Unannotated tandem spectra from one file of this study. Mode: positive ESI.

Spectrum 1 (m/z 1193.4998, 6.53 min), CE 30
data <- data.frame(masses = c(131.1178, 239.1056, 240.1087, 241.1001, 477.2041, 478.2068, 479.2014, 715.3023),
  heights = c(0.031, 1.000, 0.143, 0.085, 0.230, 0.084, 0.066, 0.034))

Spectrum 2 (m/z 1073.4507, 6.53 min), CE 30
data <- data.frame(masses = c(239.1055, 240.1086, 477.2040, 478.2065, 479.2010, 715.3024),
  heights = c(1.000, 0.102, 0.357, 0.091, 0.030, 0.061))

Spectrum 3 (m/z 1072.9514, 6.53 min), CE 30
data <- data.frame(masses = c(239.1050, 240.1084, 477.2031, 715.3008),
  heights = c(1.000, 0.045, 0.302, 0.053))

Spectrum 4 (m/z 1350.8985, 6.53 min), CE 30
data <- data.frame(masses = c(477.2040, 478.2068, 715.3022, 716.3058, 953.4003, 954.4034, 1191.4967),
  heights = c(1.000, 0.119, 0.330, 0.064, 0.285, 0.091, 0.058))

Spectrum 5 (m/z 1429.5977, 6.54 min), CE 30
data <- data.frame(masses = c(239.1054, 477.2039, 715.3023, 953.4003),
  heights = c(1.000, 0.335, 0.120, 0.038))

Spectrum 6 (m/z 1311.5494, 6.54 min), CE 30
data <- data.frame(masses = c(239.1053, 240.1085, 477.2036, 478.2062, 715.3019, 716.3047, 953.3999),
  heights = c(1.000, 0.081, 0.442, 0.087, 0.165, 0.055, 0.049))

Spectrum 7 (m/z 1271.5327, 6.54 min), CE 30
data <- data.frame(masses = c(477.2040, 478.2065, 715.3024, 716.3053, 953.4008, 954.4025, 1191.4990),
  heights = c(1.000, 0.124, 0.391, 0.077, 0.273, 0.073, 0.052))

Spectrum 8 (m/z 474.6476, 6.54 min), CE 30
data <- data.frame(masses = c(69.9882, 146.1915, 235.8839, 242.2601, 279.2972),
  heights = c(0.696, 0.679, 1.000, 0.973, 0.887))

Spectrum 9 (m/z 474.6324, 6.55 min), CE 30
data <- data.frame(masses = c(63.9396, 71.0574, 126.9180, 151.1971, 197.9925, 378.1417, 445.1408),
  heights = c(0.878, 0.862, 0.891, 0.904, 0.947, 1.000, 0.871))

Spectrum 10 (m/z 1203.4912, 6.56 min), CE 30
data <- data.frame(masses = c(239.1056, 240.1091, 261.0876, 262.0912, 477.2044, 478.2069, 499.1862, 500.1895, 737.2849, 738.2876),
  heights = c(1.000, 0.098, 0.869, 0.078, 0.400, 0.076, 0.330, 0.077, 0.222, 0.084))

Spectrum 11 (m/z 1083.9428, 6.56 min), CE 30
data <- data.frame(masses = c(239.1058, 240.1094, 261.0878, 262.0910, 477.2046, 478.2075, 499.1865, 500.1895, 737.2854, 738.2877),
  heights = c(1.000, 0.051, 0.909, 0.048, 0.368, 0.043, 0.380, 0.039, 0.204, 0.040))

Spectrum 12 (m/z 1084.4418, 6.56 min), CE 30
data <- data.frame(masses = c(239.1056, 240.1090, 261.0875, 262.0910, 477.2043, 478.2069, 499.1862, 500.1888, 737.2849, 738.2876),
  heights = c(1.000, 0.105, 0.871, 0.091, 0.334, 0.085, 0.306, 0.080, 0.164, 0.068))

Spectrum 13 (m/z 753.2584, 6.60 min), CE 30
data <- data.frame(masses = c(277.0616, 515.1586),
  heights = c(1.000, 0.085))

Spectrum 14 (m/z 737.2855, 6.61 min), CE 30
data <- data.frame(masses = c(261.0878, 499.1865),
  heights = c(1.000, 0.316))

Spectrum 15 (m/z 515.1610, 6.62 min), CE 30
data <- data.frame(masses = c(277.0619),
  heights = c(1.000))

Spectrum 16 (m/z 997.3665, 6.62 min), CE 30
data <- data.frame(masses = c(261.0878, 283.0697, 521.1687, 759.2674),
  heights = c(0.079, 1.000, 0.344, 0.148))

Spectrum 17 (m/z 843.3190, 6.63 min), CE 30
data <- data.frame(masses = c(261.0879, 367.1206, 499.1865, 605.2186),
  heights = c(1.000, 0.089, 0.312, 0.041))

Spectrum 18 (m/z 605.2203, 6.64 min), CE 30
data <- data.frame(masses = c(205.0682, 261.0878, 367.1209),
  heights = c(0.044, 1.000, 0.529))

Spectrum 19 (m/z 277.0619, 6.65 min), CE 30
data <- data.frame(masses = c(58.0868, 116.9083, 173.8467, 209.2037, 262.0729, 277.0616),
  heights = c(0.005, 0.005, 0.005, 0.007, 0.005, 1.000))

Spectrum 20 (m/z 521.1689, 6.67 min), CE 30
data <- data.frame(masses = c(261.0875, 283.0695, 521.1680),
  heights = c(0.055, 1.000, 0.088))

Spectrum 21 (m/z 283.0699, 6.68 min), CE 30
data <- data.frame(masses = c(131.1179, 239.1057, 283.0696),
  heights = c(0.034, 0.643, 1.000))

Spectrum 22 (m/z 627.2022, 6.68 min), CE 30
data <- data.frame(masses = c(283.0694, 627.2014),
  heights = c(1.000, 0.034))

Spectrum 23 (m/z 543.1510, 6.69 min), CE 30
data <- data.frame(masses = c(283.0694, 543.1500),
  heights = c(1.000, 0.427))

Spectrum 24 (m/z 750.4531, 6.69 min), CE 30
data <- data.frame(masses = c(77.9968, 102.9263, 136.8397, 333.0250, 395.0657, 665.4008, 730.2815, 732.4485, 741.4749, 750.4514),
  heights = c(0.009, 0.009, 0.008, 0.009, 0.009, 0.036, 0.009, 0.010, 0.014, 1.000))

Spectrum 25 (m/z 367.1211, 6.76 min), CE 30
data <- data.frame(masses = c(91.7782, 205.0680, 367.1205),
  heights = c(0.010, 0.081, 1.000))

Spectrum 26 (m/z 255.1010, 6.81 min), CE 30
data <- data.frame(masses = c(99.0919, 127.1228, 128.0943, 147.1125, 157.1332, 207.0793, 237.0895, 255.1003),
  heights = c(0.043, 0.060, 0.078, 1.000, 0.370, 0.300, 0.048, 0.572))

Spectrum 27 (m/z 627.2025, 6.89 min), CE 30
data <- data.frame(masses = c(283.0693),
  heights = c(1.000))

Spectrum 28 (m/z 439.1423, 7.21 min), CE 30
data <- data.frame(masses = c(209.2038, 277.0885, 429.7628, 439.1408),
  heights = c(0.007, 0.159, 0.005, 1.000))

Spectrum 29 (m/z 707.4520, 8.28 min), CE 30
data <- data.frame(masses = c(156.1018, 195.1127, 698.4447, 700.7827, 701.1129, 701.4452, 701.7770, 702.4405, 702.6978, 707.4506),
  heights = c(0.074, 0.060, 0.089, 0.069, 0.188, 0.286, 0.139, 0.048, 0.055, 1.000))

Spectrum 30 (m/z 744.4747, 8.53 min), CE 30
data <- data.frame(masses = c(156.1015, 732.1270, 732.4659, 735.4655, 737.8070, 738.1352, 738.4680, 738.8041, 739.9666, 744.4717),
  heights = c(0.026, 0.024, 0.026, 0.028, 0.064, 0.209, 0.228, 0.113, 0.029, 1.000))

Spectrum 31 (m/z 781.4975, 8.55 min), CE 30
data <- data.frame(masses = c(195.1127, 772.4960, 774.8246, 775.1568, 775.4899, 775.8214, 776.4872, 776.7410, 777.2430, 781.4955),
  heights = c(0.040, 0.058, 0.095, 0.208, 0.275, 0.077, 0.092, 0.087, 0.065, 1.000))

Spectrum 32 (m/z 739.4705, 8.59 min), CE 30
data <- data.frame(masses = c(729.9667, 730.4668, 732.8014, 733.1357, 733.4653, 733.8003, 734.4645, 734.7156, 735.2141, 739.4688),
  heights = c(0.060, 0.057, 0.132, 0.089, 0.257, 0.157, 0.050, 0.047, 0.060, 1.000))

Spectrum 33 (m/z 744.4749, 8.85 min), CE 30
data <- data.frame(masses = c(715.7875, 735.4673, 735.9666, 737.8016, 738.1349, 738.4690, 738.8030, 739.7125, 739.9681, 744.4727),
  heights = c(0.030, 0.050, 0.031, 0.062, 0.237, 0.235, 0.139, 0.050, 0.031, 1.000))

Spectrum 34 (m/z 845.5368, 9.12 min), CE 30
data <- data.frame(masses = c(836.0286, 836.5289, 839.1960, 839.5295, 839.8584, 840.5243, 840.7720, 841.0291, 841.5233, 845.5319),
  heights = c(0.067, 0.069, 0.158, 0.107, 0.062, 0.101, 0.062, 0.103, 0.090, 1.000))

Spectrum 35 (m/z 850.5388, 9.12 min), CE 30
data <- data.frame(masses = c(844.1964, 844.5342, 844.8603, 845.5273, 845.7797, 846.0319, 846.5339, 846.9319, 847.1224, 850.5341),
  heights = c(0.108, 0.103, 0.088, 0.105, 0.112, 0.119, 0.094, 0.082, 0.068, 1.000))

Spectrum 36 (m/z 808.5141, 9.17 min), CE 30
data <- data.frame(masses = c(786.7505, 799.5039, 802.1741, 802.5092, 803.5055, 803.7570, 804.0051, 804.2492, 804.5084, 808.5099),
  heights = c(0.035, 0.046, 0.072, 0.085, 0.082, 0.100, 0.158, 0.081, 0.041, 1.000))

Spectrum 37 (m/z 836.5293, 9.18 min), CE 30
data <- data.frame(masses = c(824.5146, 830.1891, 830.5222, 830.8569, 831.5226, 831.7718, 832.0219, 832.2690, 832.5278, 836.5250),
  heights = c(0.066, 0.117, 0.111, 0.075, 0.093, 0.119, 0.135, 0.095, 0.061, 1.000))

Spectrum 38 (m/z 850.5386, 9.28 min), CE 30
data <- data.frame(masses = c(843.8678, 844.2000, 844.5312, 845.2781, 845.5276, 845.7770, 846.0338, 846.5284, 847.1338, 850.5351),
  heights = c(0.079, 0.085, 0.160, 0.082, 0.185, 0.132, 0.133, 0.134, 0.076, 1.000))

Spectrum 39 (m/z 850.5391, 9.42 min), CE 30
data <- data.frame(masses = c(844.2052, 844.5298, 844.8689, 845.2809, 845.5309, 845.7807, 846.0369, 846.5331, 847.1354, 850.5353),
  heights = c(0.094, 0.123, 0.080, 0.076, 0.151, 0.095, 0.117, 0.080, 0.081, 1.000))

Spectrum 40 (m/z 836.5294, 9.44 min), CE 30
data <- data.frame(masses = c(824.5207, 830.1896, 830.5207, 830.8570, 831.5244, 831.7743, 832.0240, 832.2668, 832.5215, 836.5251),
  heights = c(0.055, 0.091, 0.099, 0.054, 0.095, 0.152, 0.121, 0.090, 0.070, 1.000))

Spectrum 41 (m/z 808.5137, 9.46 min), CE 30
data <- data.frame(masses = c(799.5037, 802.1699, 802.5033, 803.5046, 803.7535, 804.0082, 804.2576, 804.5065, 804.7117, 808.5093),
  heights = c(0.053, 0.081, 0.088, 0.061, 0.122, 0.158, 0.068, 0.113, 0.061, 1.000))

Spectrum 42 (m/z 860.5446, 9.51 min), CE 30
data <- data.frame(masses = c(853.8750, 854.2091, 855.5330, 855.7853, 856.0401, 856.2925, 856.5345, 856.7354, 857.1234, 860.5403),
  heights = c(0.058, 0.084, 0.051, 0.083, 0.095, 0.076, 0.081, 0.129, 0.064, 1.000))

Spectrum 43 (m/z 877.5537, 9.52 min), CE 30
data <- data.frame(masses = c(871.2098, 871.8793, 872.5507, 872.7919, 873.0483, 873.2997, 873.7476, 873.9503, 874.1424, 877.5484),
  heights = c(0.062, 0.088, 0.093, 0.061, 0.132, 0.102, 0.079, 0.065, 0.122, 1.000))

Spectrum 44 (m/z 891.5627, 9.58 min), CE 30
data <- data.frame(masses = c(885.5519, 886.5481, 886.8066, 887.0515, 887.3046, 887.5533, 887.7513, 887.9628, 888.1541, 891.5562),
  heights = c(0.070, 0.075, 0.088, 0.076, 0.070, 0.089, 0.117, 0.117, 0.072, 1.000))

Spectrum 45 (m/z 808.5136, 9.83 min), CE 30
data <- data.frame(masses = c(799.7567, 802.1757, 802.5060, 802.8418, 803.5138, 803.7535, 804.0090, 804.2545, 804.5063, 808.5104),
  heights = c(0.056, 0.048, 0.079, 0.046, 0.060, 0.078, 0.111, 0.103, 0.085, 1.000))
